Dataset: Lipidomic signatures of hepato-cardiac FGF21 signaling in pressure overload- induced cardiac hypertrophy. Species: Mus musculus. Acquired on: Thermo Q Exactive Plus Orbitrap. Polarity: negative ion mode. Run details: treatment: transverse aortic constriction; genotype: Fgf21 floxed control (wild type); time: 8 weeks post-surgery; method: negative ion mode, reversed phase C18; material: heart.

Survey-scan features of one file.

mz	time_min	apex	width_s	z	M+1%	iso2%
219.8323	14.31	1.7e5	7	-	-	-
473.2831	14.31	1.6e5	6	-	-	-
713.6217	14.31	1.5e5	6	-	-	-
199.8484	14.31	1.4e5	5	-	-	-
253.1194	14.31	1.4e5	6	-	-	-
155.8645	14.31	1.4e5	5	-	-	-
410.1627	14.31	1.3e5	5	-	-	-
247.8988	14.31	1.2e5	7	-	-	-
222.8737	14.31	1.2e5	8	-	-	-
220.8726	14.31	1.2e5	7	-	-	-
224.8707	14.31	1.1e5	9	-	-	-
396.1468	14.31	1.0e5	6	-	-	-
236.8416	14.31	9.6e4	7	-	-	-
152.9102	14.31	9.5e4	7	-	-	-
289.0119	14.31	8.9e4	103	-	-	-
191.0817	14.31	8.2e4	5	-	-	-
177.9075	14.31	8.2e4	29	-	-	-
525.0192	14.31	7.2e4	21	-	-	-
252.9905	14.31	7.0e4	46	-	-	-
166.8901	14.31	6.8e4	29	-	-	-
209.9484	14.31	6.5e4	18	-	-	-
247.1087	14.31	6.5e4	16	-	-	-
213.8465	14.31	6.5e4	12	-	-	-
413.0062	14.31	6.5e4	15	-	-	-
878.5932	14.31	6.3e4	39	-	-	-
189.8605	14.31	6.3e4	7	-	-	-
451.0030	14.31	6.2e4	9	-	-	-
214.0980	14.31	6.1e4	17	-	-	-
209.8221	14.31	6.0e4	8	-	-	-
706.6365	14.34	3.9e5	5	1	41	-
1054.7863	14.34	2.5e5	5	1	61	-
279.1717	14.34	1.5e5	6	-	-	-
581.5271	14.34	1.3e5	7	-	-	-
197.9057	14.34	1.3e5	7	-	-	-
212.9102	14.34	8.8e4	35	-	-	-
301.0119	14.34	7.1e4	100	-	-	-
1035.7655	14.36	1.3e5	7	1	68	-
347.0141	14.36	6.1e4	49	-	-	-
293.1798	14.39	1.1e5	23	-	-	-
385.0315	14.39	6.0e4	16	-	-	-
209.0035	14.40	7.0e4	14	-	-	-
389.0062	14.41	8.7e4	68	-	-	-
312.1676	14.41	6.4e4	42	-	-	-
890.6871	14.43	1.4e5	8	1	59	-
158.8919	14.46	3.5e5	85	-	-	-
333.8567	14.46	1.9e5	55	-	-	-
887.7241	14.46	1.4e5	6	1	56	-
180.8894	14.46	6.3e4	14	-	-	-
779.5995	14.47	2.3e5	5	1	63	-
916.7025	14.47	1.8e5	7	1	53	-
335.8568	14.47	1.3e5	56	-	-	-
1004.7703	14.47	1.0e5	5	1	86	-
682.6364	14.47	8.9e4	3	-	-	-
175.8877	14.49	9.8e4	94	-	-	-
245.8243	14.50	2.4e5	57	-	-	-
232.9296	14.50	6.5e4	20	-	-	-
203.9402	14.53	3.1e5	78	-	-	-
206.9417	14.53	3.0e5	21	-	-	-
307.0025	14.53	7.3e4	162	-	-	-
615.0465	14.53	6.7e4	30	-	-	-
828.6502	14.54	2.3e5	4	1	56	-
507.0284	14.54	6.1e4	8	-	-	-
200.9393	14.56	2.9e5	85	-	-	-
1012.7755	14.56	2.0e5	5	1	68	19
437.0236	14.56	1.1e5	13	-	-	-
399.0102	14.56	6.0e4	7	-	-	-
467.0341	14.57	6.5e4	79	-	-	-
723.4988	14.57	6.4e4	28	-	-	-
230.9875	14.58	7.3e4	29	-	-	-
633.0379	14.59	6.2e4	47	-	-	-
1493.9505	14.61	1.5e5	5	1	77	38
245.0039	14.61	6.0e4	4	-	-	-
238.9321	14.63	8.2e4	103	-	-	-
159.9777	14.63	7.8e4	15	-	-	-
527.0353	14.63	7.1e4	5	-	-	-
605.0442	14.63	6.2e4	5	-	-	-
176.8583	14.67	2.5e5	10	-	-	-
675.0476	14.67	7.1e4	16	-	-	-
221.0243	14.67	6.2e4	12	-	-	-
197.8071	14.71	3.3e5	6	-	-	-
197.8514	14.71	3.2e5	5	-	-	-
1056.8022	14.71	3.1e5	5	1	65	-
170.8322	14.71	3.1e5	5	-	-	-
179.8561	14.71	2.9e5	10	-	-	-
246.8949	14.71	2.5e5	6	-	-	-
195.8544	14.71	2.4e5	6	-	-	-
195.8100	14.71	2.3e5	7	-	-	-
173.8813	14.71	2.3e5	5	-	-	-
163.8392	14.71	2.2e5	5	-	-	-
165.8362	14.71	2.0e5	5	-	-	-
249.8919	14.71	1.9e5	6	-	-	-
181.8562	14.71	1.7e5	11	-	-	-
211.8463	14.71	1.7e5	7	-	-	-
184.8577	14.71	1.7e5	12	-	-	-
609.5582	14.71	1.6e5	10	-	-	-
166.0862	14.71	1.5e5	18	-	-	-
199.8042	14.71	1.4e5	8	-	-	-
153.8674	14.71	1.2e5	6	-	-	-
177.9075	14.71	1.1e5	6	-	-	-
220.8726	14.71	1.0e5	6	-	-	-
236.8687	14.71	9.5e4	8	-	-	-
182.8556	14.74	4.2e5	12	-	-	-
205.8771	14.74	4.2e5	8	-	-	-
204.8782	14.74	4.1e5	7	-	-	-
201.8791	14.74	4.0e5	6	-	-	-
211.8494	14.74	3.7e5	9	-	-	-
794.6229	14.74	3.6e5	5	1	55	-
214.8508	14.74	3.6e5	7	-	-	-
180.8551	14.74	3.5e5	9	-	-	-
214.8459	14.74	2.9e5	9	-	-	-
199.8503	14.74	2.9e5	6	-	-	-
208.8485	14.74	2.8e5	8	-	-	-
206.8784	14.74	2.8e5	8	-	-	-
209.8799	14.74	2.7e5	7	-	-	-
203.8775	14.74	2.4e5	7	-	-	-
243.9529	14.74	2.4e5	4	-	-	-
168.8351	14.74	2.2e5	7	-	-	-
218.8774	14.74	1.9e5	7	-	-	-
330.8577	14.74	1.9e5	56	-	-	-
178.8554	14.74	1.9e5	10	-	-	-
172.8292	14.74	1.6e5	7	-	-	-
212.8451	14.74	1.5e5	11	-	-	-
239.8683	14.74	1.3e5	8	-	-	-
216.8479	14.74	1.1e5	11	-	-	-
213.8464	14.74	1.1e5	7	-	-	-
233.8695	14.74	8.9e4	6	-	-	-
237.8675	14.74	8.8e4	10	-	-	-
234.8197	14.74	8.2e4	12	-	-	-
635.0542	14.74	6.2e4	18	-	-	-
435.0277	14.77	6.8e4	42	-	-	-
289.0118	14.78	6.7e4	32	-	-	-
1469.9506	14.79	1.1e5	6	1	104	-
421.0123	14.79	6.3e4	9	-	-	-
708.6524	14.81	3.5e5	4	1	45	-
293.1797	14.81	1.2e5	9	-	-	-
607.0597	14.81	6.2e4	35	-	-	-
725.6426	14.82	1.9e5	7	1	39	-
212.9973	14.82	7.9e4	12	-	-	-
507.0285	14.82	6.6e4	10	-	-	-
230.9883	14.82	6.6e4	19	-	-	-
245.0042	14.82	6.5e4	26	-	-	-
629.0255	14.82	5.9e4	38	-	-	-
779.5818	14.84	1.1e5	3	-	-	-
583.0399	14.84	7.8e4	112	-	-	-
431.0164	14.84	7.8e4	40	-	-	-
219.0045	14.84	7.7e4	18	-	-	-
693.0388	14.84	6.6e4	47	-	-	-
563.0165	14.84	6.0e4	31	-	-	-
747.4804	14.85	2.6e5	6	2	86	-
746.6156	14.85	1.9e5	7	-	-	-
1032.8021	14.85	1.1e5	3	1	66	-
527.0352	14.85	7.4e4	40	-	-	-
659.0362	14.85	7.1e4	25	-	-	-
523.0232	14.85	5.9e4	9	-	-	-
643.0413	14.86	7.5e4	157	-	-	-
860.5919	14.87	1.3e5	13	-	-	-
176.9971	14.87	7.5e4	101	-	-	-
180.9908	14.88	6.1e4	19	-	-	-
839.6198	14.88	6.1e4	14	-	-	-
843.5938	14.89	9.7e4	15	1	65	-
210.8480	14.90	3.2e5	8	-	-	-
180.8551	14.90	2.2e5	8	-	-	-
353.0049	14.90	7.8e4	42	-	-	-
521.0446	14.90	6.4e4	23	-	-	-
338.8582	14.91	7.9e4	6	-	-	-
213.8464	14.91	7.4e4	5	-	-	-
325.1812	14.93	2.2e5	16	-	-	-
244.8971	14.93	1.9e5	5	-	-	-
217.8777	14.93	6.4e4	4	-	-	-
239.8682	14.93	5.9e4	4	-	-	-
198.9035	14.94	7.4e4	4	-	-	-
247.8923	14.94	7.4e4	3	-	-	-
473.0053	14.94	6.0e4	12	-	-	-
209.0036	14.96	7.0e4	13	-	-	-
1395.9338	14.96	6.7e4	4	-	-	-
381.2326	14.96	6.3e4	11	-	-	-
525.0192	14.97	6.0e4	17	-	-	-
349.0137	14.98	9.4e4	47	-	-	-
497.0248	14.98	9.1e4	14	-	-	-
305.0232	14.98	9.0e4	32	-	-	-
365.0249	14.98	8.6e4	102	-	-	-
509.0444	14.98	6.8e4	66	-	-	-
451.0027	14.98	6.6e4	27	-	-	-
673.0517	14.98	6.6e4	60	-	-	-
445.0323	14.98	6.4e4	34	-	-	-
265.1560	14.98	6.3e4	16	-	-	-
509.0243	14.98	6.2e4	11	-	-	-
332.9986	14.98	6.1e4	25	-	-	-
545.0259	14.99	9.1e4	93	-	-	-
262.9952	14.99	8.7e4	179	-	-	-
317.0065	14.99	6.2e4	15	-	-	-
473.2830	15.01	2.0e5	9	-	-	-
1027.8676	15.01	8.8e4	19	1	70	-
230.9874	15.01	7.4e4	6	-	-	-
725.6424	15.02	2.2e5	9	1	60	-
730.6198	15.02	1.6e5	8	-	-	-
709.6475	15.02	7.8e4	11	-	-	-
537.0393	15.02	6.6e4	6	-	-	-
701.5850	15.02	6.2e4	6	-	-	-
1469.9478	15.03	2.4e5	8	1	84	-
609.0388	15.03	8.4e4	68	-	-	-
579.0281	15.04	8.8e4	239	-	-	-
722.6678	15.05	1.4e5	3	-	-	-
474.2864	15.05	7.9e4	12	-	-	-
481.0131	15.05	7.8e4	43	-	-	-
367.0042	15.05	7.7e4	54	-	-	-
589.0321	15.05	6.8e4	71	-	-	-
477.0183	15.05	6.7e4	8	-	-	-
595.0230	15.05	6.6e4	145	-	-	-
581.0443	15.05	6.1e4	66	-	-	-
573.0575	15.05	6.1e4	36	-	-	-
539.0351	15.06	6.2e4	37	-	-	-
641.0453	15.07	6.6e4	73	-	-	-
363.0297	15.07	6.4e4	9	-	-	-
176.9971	15.07	6.2e4	21	-	-	-
188.9807	15.07	6.1e4	9	-	-	-
627.0296	15.07	6.0e4	28	-	-	-
230.9880	15.09	7.7e4	7	-	-	-
577.0322	15.09	7.3e4	187	-	-	-
623.0544	15.09	6.9e4	77	-	-	-
212.9974	15.10	9.6e4	13	-	-	-
413.0263	15.10	7.9e4	42	-	-	-
637.0332	15.10	6.3e4	33	-	-	-
541.0510	15.10	6.3e4	19	-	-	-
176.8582	15.12	2.1e5	6	-	-	-
493.0131	15.14	7.6e4	16	-	-	-
561.0374	15.15	8.8e4	121	-	-	-
212.9972	15.17	6.2e4	3	-	-	-
176.8584	15.18	3.3e5	10	-	-	-
405.0173	15.18	1.2e5	89	-	-	-
162.8873	15.18	7.3e4	30	-	-	-
332.8560	15.18	6.6e4	12	-	-	-
429.0372	15.18	6.5e4	37	-	-	-
327.0079	15.18	6.3e4	18	-	-	-
189.8881	15.19	2.2e5	37	-	-	-
236.9300	15.19	1.5e5	12	-	-	-
209.0036	15.19	6.8e4	51	-	-	-
198.9980	15.19	6.2e4	8	-	-	-
415.0217	15.20	9.4e4	13	-	-	-
300.9920	15.20	7.6e4	39	-	-	-
258.9009	15.20	7.3e4	9	-	-	-
591.0480	15.20	6.8e4	113	-	-	-
301.0120	15.20	6.4e4	25	-	-	-
473.0050	15.20	5.9e4	5	-	-	-
199.8503	15.22	1.4e5	13	-	-	-
217.8777	15.22	1.3e5	7	-	-	-
197.8072	15.22	1.0e5	5	-	-	-
171.8843	15.22	1.0e5	6	-	-	-
194.9878	15.22	7.8e4	80	-	-	-
195.8101	15.22	7.5e4	5	-	-	-
467.0341	15.22	6.6e4	55	-	-	-
170.8321	15.22	6.5e4	5	-	-	-
180.8894	15.22	6.1e4	17	-	-	-
277.0107	15.22	6.0e4	49	-	-	-
158.8920	15.23	3.0e5	21	-	-	-
198.9035	15.23	1.4e5	5	-	-	-
247.8924	15.23	1.3e5	5	-	-	-
190.8584	15.23	1.0e5	7	-	-	-
410.1627	15.23	7.1e4	6	-	-	-
639.0294	15.23	6.3e4	40	-	-	-
197.8514	15.23	6.2e4	4	-	-	-
1423.9662	15.28	1.6e5	8	1	82	41
513.0195	15.28	9.2e4	51	-	-	-
445.0323	15.28	7.7e4	8	-	-	-
397.0312	15.28	7.5e4	146	-	-	-
603.0479	15.28	6.7e4	62	-	-	-
671.0363	15.28	6.2e4	28	-	-	-
633.0376	15.28	6.1e4	38	-	-	-
317.0068	15.28	6.1e4	21	-	-	-
565.0125	15.28	6.0e4	6	-	-	-
1471.9638	15.29	1.4e5	7	1	85	-
645.0579	15.29	6.1e4	17	-	-	-
451.0394	15.30	9.6e4	62	-	-	-
399.0104	15.30	9.0e4	43	-	-	-
230.9876	15.30	7.6e4	5	-	-	-
334.9980	15.30	6.2e4	9	-	-	-
724.4877	15.31	9.0e4	10	2	121	-
395.0355	15.31	8.2e4	21	-	-	-
617.0260	15.31	7.5e4	18	-	-	-
397.2275	15.31	6.7e4	58	-	-	-
303.0075	15.31	6.0e4	21	-	-	-
391.0026	15.32	6.5e4	39	-	-	-
212.9972	15.33	7.8e4	4	-	-	-
559.0415	15.33	7.0e4	60	-	-	-
358.9957	15.33	6.6e4	17	-	-	-
477.0382	15.34	7.2e4	47	-	-	-
230.9881	15.35	7.8e4	13	-	-	-
625.0505	15.36	7.4e4	114	-	-	-
218.1294	15.37	1.1e5	116	-	-	-
419.0333	15.37	9.5e4	95	-	-	-
381.0201	15.37	6.6e4	25	-	-	-
607.0599	15.37	6.4e4	26	-	-	-
245.0043	15.38	9.6e4	24	-	-	-
629.0256	15.38	7.7e4	47	-	-	-
601.0311	15.38	6.6e4	255	-	-	-
429.0372	15.38	6.6e4	98	-	-	-
165.0658	15.38	6.5e4	14	-	-	-
269.0021	15.39	6.2e4	17	-	-	-
331.0029	15.41	6.9e4	16	-	-	-
299.1493	15.41	6.2e4	14	-	-	-
610.5615	15.41	6.1e4	8	-	-	-
217.0977	15.44	7.1e4	6	-	-	-
582.5308	15.44	6.6e4	7	-	-	-
212.9974	15.48	7.3e4	45	-	-	-
559.0219	15.48	6.1e4	26	-	-	-
659.0540	15.49	6.7e4	5	-	-	-
212.9102	15.49	6.1e4	80	-	-	-
483.0457	15.49	6.0e4	28	-	-	-
224.9981	15.49	6.0e4	73	-	-	-
158.8919	15.50	3.0e5	11	-	-	-
200.9393	15.50	2.7e5	35	-	-	-
161.8884	15.50	7.4e4	14	-	-	-
312.1676	15.50	6.8e4	78	-	-	-
843.5943	15.50	6.8e4	6	-	-	-
235.9306	15.50	6.5e4	14	-	-	-
238.9322	15.50	6.3e4	53	-	-	-
152.9957	15.52	8.5e4	252	-	-	-
417.0175	15.52	7.4e4	118	-	-	-
232.9296	15.52	7.3e4	31	-	-	-
403.0217	15.53	7.5e4	158	-	-	-
153.0657	15.56	6.4e4	85	-	-	-
1425.9826	15.57	8.3e4	6	1	63	-
199.8503	15.61	1.5e5	11	-	-	-
339.0089	15.61	9.8e4	194	-	-	-
1478.0124	15.62	2.2e5	7	1	75	54
435.0279	15.62	6.5e4	22	-	-	-
675.0478	15.62	6.2e4	10	-	-	-
158.8919	15.63	2.1e5	7	-	-	-
176.9971	15.63	6.7e4	31	-	-	-
647.0535	15.63	6.0e4	28	-	-	-
187.0967	15.64	6.3e4	166	-	-	-
427.0213	15.64	6.1e4	30	-	-	-
229.0090	15.65	9.5e4	67	-	-	-
308.9982	15.65	7.1e4	81	-	-	-
214.8508	15.66	3.1e5	15	-	-	-
336.8564	15.66	2.0e5	37	-	-	-
341.0042	15.66	1.3e5	31	-	-	-
1100.8288	15.66	6.4e4	7	-	-	-
541.0313	15.66	6.3e4	50	-	-	-
244.8229	15.68	3.0e5	66	-	-	-
240.8251	15.68	2.6e5	77	-	-	-
163.8392	15.68	2.1e5	9	-	-	-
243.9530	15.68	1.7e5	8	-	-	-
218.8752	15.68	1.4e5	8	-	-	-
155.8645	15.68	8.8e4	7	-	-	-
234.8197	15.68	8.2e4	7	-	-	-
201.8473	15.68	7.4e4	5	-	-	-
382.1315	15.68	6.7e4	7	-	-	-
445.0122	15.68	6.4e4	6	-	-	-
233.8695	15.68	6.2e4	16	-	-	-
165.8362	15.69	1.8e5	9	-	-	-
385.0310	15.69	8.3e4	10	-	-	-
385.0116	15.69	6.9e4	70	-	-	-
230.9883	15.69	6.7e4	12	-	-	-
549.0380	15.69	6.6e4	34	-	-	-
167.8333	15.69	6.4e4	7	-	-	-
509.0247	15.69	6.3e4	44	-	-	-
224.8708	15.69	6.3e4	8	-	-	-
391.0027	15.69	6.2e4	48	-	-	-
424.1785	15.69	6.2e4	7	-	-	-
575.0534	15.69	6.0e4	66	-	-	-
214.8459	15.71	2.6e5	15	-	-	-
222.8737	15.71	6.6e4	7	-	-	-
198.8636	15.71	6.5e4	6	-	-	-
197.9056	15.72	1.0e5	11	-	-	-
515.0521	15.72	7.3e4	70	-	-	-
189.0661	15.72	6.1e4	11	-	-	-
189.8605	15.74	1.1e5	7	-	-	-
335.8568	15.74	8.6e4	80	-	-	-
223.1084	15.74	6.9e4	89	-	-	-
623.0544	15.74	6.5e4	21	-	-	-
493.0501	15.74	6.4e4	44	-	-	-
191.8575	15.74	6.0e4	5	-	-	-
158.8918	15.75	1.7e5	3	-	-	-
567.0287	15.75	6.4e4	34	-	-	-
610.5620	15.76	6.5e4	14	-	-	-
175.0503	15.76	6.4e4	23	-	-	-
453.0187	15.77	6.3e4	63	-	-	-
389.0062	15.78	7.6e4	73	-	-	-
673.4826	15.78	7.0e4	96	-	-	-
242.1762	15.78	6.5e4	45	-	-	-
158.8920	15.80	2.8e5	15	-	-	-
232.9296	15.80	6.8e4	6	-	-	-
230.9313	15.81	9.0e4	19	-	-	-
299.1493	15.81	6.1e4	11	-	-	-
293.1798	15.83	1.4e5	69	-	-	-
582.5308	15.87	6.7e4	14	-	-	-
327.1917	15.90	6.9e4	21	-	-	-
230.9883	15.93	7.5e4	27	-	-	-
300.9920	15.94	7.6e4	28	-	-	-
205.0975	15.94	7.5e4	82	-	-	-
451.0027	15.94	6.0e4	19	-	-	-
193.0974	15.94	6.0e4	73	-	-	-
251.0113	15.94	5.9e4	15	-	-	-
543.0469	15.95	7.9e4	67	-	-	-
245.0042	15.95	7.4e4	15	-	-	-
581.0443	15.98	6.1e4	36	-	-	-
531.0471	15.98	5.9e4	9	-	-	-
186.1126	15.99	3.7e5	74	-	-	-
213.8465	15.99	9.3e4	10	-	-	-
